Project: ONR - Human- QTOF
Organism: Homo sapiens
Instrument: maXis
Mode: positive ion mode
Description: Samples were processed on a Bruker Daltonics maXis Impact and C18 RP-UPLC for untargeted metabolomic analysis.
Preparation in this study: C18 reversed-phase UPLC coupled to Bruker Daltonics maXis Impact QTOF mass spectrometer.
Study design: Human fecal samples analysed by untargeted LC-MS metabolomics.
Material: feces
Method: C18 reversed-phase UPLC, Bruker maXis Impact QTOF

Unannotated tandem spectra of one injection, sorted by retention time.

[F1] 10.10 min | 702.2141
223.0626:23
281.0512:26
285.0120:29
299.0611:25
355.0720:100
356.0671:33
357.0655:20
359.0305:38
371.1003:20
429.0914:22

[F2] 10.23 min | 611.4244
140.0661:3
184.8877:3
283.2642:7
284.8117:3
342.7830:3
407.2331:3
411.3645:3
609.3141:3
609.4404:3
611.4233:100

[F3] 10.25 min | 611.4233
85.1011:3
123.0428:8
181.0843:4
184.8883:9
209.0786:4
283.2635:8
284.8132:9
311.2993:3
608.4276:4
611.4224:100

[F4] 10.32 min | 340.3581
137.0549:6
183.0671:5
209.0779:8
340.3582:100

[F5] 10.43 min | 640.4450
123.0408:7
139.0739:4
197.0766:4
251.1221:4
283.2636:12
311.2940:8
312.2966:4
411.3588:9
638.6109:5
640.4474:100

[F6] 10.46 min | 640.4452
190.9054:3
209.0798:6
283.2639:10
291.1281:3
311.2936:11
312.2958:4
411.3625:3
637.4412:4
638.6119:6
640.4439:100

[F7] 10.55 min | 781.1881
223.0636:4
224.0619:3
282.0517:3
286.0066:5
299.0646:3
355.0714:10
356.0681:5
357.0649:8
373.0966:4
781.1885:100

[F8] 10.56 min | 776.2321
223.0643:46
281.0520:20
299.0637:38
341.0215:17
355.0718:100
356.0708:28
357.0699:27
359.0277:52
371.1024:32
429.0894:29

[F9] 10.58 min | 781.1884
223.0630:4
281.0510:4
299.0630:4
301.0645:3
355.0746:8
356.0737:7
357.0689:9
431.0831:3
432.0868:3
781.1871:100

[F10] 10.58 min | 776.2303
223.0634:33
285.0075:21
299.0625:53
341.0149:21
355.0714:100
356.0701:35
357.0673:29
359.0287:29
371.1020:36
429.0876:21

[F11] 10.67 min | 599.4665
81.0718:2
123.0421:2
317.1743:4
411.3636:100
412.3656:32
413.3699:4

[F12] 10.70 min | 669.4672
121.0608:5
267.1196:4
277.1413:4
284.8114:6
311.2935:15
312.2972:5
323.1419:4
667.4241:6
667.6578:5
669.4664:100

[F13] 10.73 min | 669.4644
123.0405:8
237.1069:12
255.1178:8
279.1185:9
284.8131:9
285.8134:7
294.1511:6
311.2981:13
409.2518:7
669.4650:100

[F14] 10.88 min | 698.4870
123.0410:8
123.0818:5
137.0590:6
190.9030:5
191.9038:4
197.0787:5
253.1432:4
323.1514:4
327.1413:4
698.4882:100

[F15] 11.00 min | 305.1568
80.9479:11
167.9942:6
303.1410:8
305.1572:100

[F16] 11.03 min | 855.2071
299.0621:9
355.0713:19
356.0717:23
357.0668:17
358.0657:9
359.0267:9
361.0300:8
371.0999:10
372.1016:8
855.2073:100

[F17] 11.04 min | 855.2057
223.0652:14
299.0630:12
355.0719:20
356.0727:20
357.0685:23
359.0264:11
371.1024:12
372.1054:8
373.0970:9
855.2083:100

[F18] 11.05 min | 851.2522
223.0624:29
281.0509:24
285.0117:20
299.0638:43
355.0701:100
356.0729:35
357.0694:26
359.0290:30
371.0997:36
429.0917:23

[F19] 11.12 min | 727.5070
123.0418:4
181.0840:5
209.0809:6
255.1192:3
311.1477:4
685.4409:25
686.4330:11
725.4838:4
725.6137:4
727.5072:100

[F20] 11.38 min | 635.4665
80.9473:3
193.0829:4
209.0764:3
225.1113:12
283.2642:3
311.2955:6
433.3518:4
633.1447:3
633.4631:11
635.4662:100

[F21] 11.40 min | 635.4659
209.0759:8
225.1071:12
237.1080:9
283.2607:6
311.2923:7
329.1570:7
633.1514:9
633.3493:6
633.4667:13
635.4644:100

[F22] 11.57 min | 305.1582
80.9500:7
167.9936:6
249.1093:6
303.1415:17
305.1577:100

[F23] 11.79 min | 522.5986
80.9482:5
123.0405:7
162.9976:3
179.0681:3
181.0840:3
231.0619:3
249.1484:3
295.1495:4
465.2384:3
522.5981:100

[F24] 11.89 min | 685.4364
685.4355:100

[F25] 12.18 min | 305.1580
80.9480:6
167.9899:5
191.0661:5
219.1342:6
249.1086:5
303.1135:5
303.1414:22
305.1580:100

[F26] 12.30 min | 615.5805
107.9670:4
123.0429:4
137.0577:5
158.9628:5
193.0849:4
255.1226:5
329.1593:5
613.3152:4
613.4733:5
615.5783:100

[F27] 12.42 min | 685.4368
90.9775:5
123.0401:8
216.9189:4
226.9489:8
243.9385:6
255.1196:5
617.4355:4
683.4209:4
683.5103:5
685.4351:100

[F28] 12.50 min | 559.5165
107.9663:4
123.0413:9
158.9622:4
181.0833:6
217.1034:4
226.9503:5
557.3005:5
557.4277:6
557.4927:7
559.5175:100

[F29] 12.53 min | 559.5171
90.9763:10
123.0387:7
175.0339:4
181.0842:5
195.0999:5
197.0751:5
295.1507:5
557.3951:5
557.4869:4
559.5200:100

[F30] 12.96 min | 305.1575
83.0864:5
212.2331:5
249.1102:5
303.1428:11
305.1570:100

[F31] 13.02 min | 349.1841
123.0386:4
289.1394:7
293.1382:8
347.1725:14
347.2164:5
349.1843:100

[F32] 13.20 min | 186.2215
98.9609:17
100.9559:7
114.9566:11
116.9506:6
116.9720:100
118.9670:33
126.9681:31
128.9625:11
148.9611:12
186.2193:8

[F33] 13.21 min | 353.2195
124.0874:18
125.0914:6
148.0857:67
149.0898:4
172.0877:4
213.1149:4
230.1389:100
231.1451:13
254.1382:12

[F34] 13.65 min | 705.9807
132.9861:5
602.0128:12
622.0239:11
644.0083:100
645.0191:16
705.9808:30

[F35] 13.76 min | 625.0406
393.9712:3
455.9878:2
475.9942:2
477.9902:4
540.0063:11
558.0170:3
622.0288:100
623.0313:18

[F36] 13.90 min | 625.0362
393.9711:2
455.9868:2
475.9931:3
477.9898:5
540.0065:11
558.0159:3
622.0287:100
623.0321:18

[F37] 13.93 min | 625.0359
393.9712:3
455.9882:2
475.9933:3
477.9896:4
540.0062:12
558.0170:4
622.0287:100
623.0320:18

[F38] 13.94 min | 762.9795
140.0674:100
540.0018:7
602.0252:22
675.9701:7
677.9642:26
693.9731:7
695.9650:28
705.9785:7
721.9499:16
739.9565:26
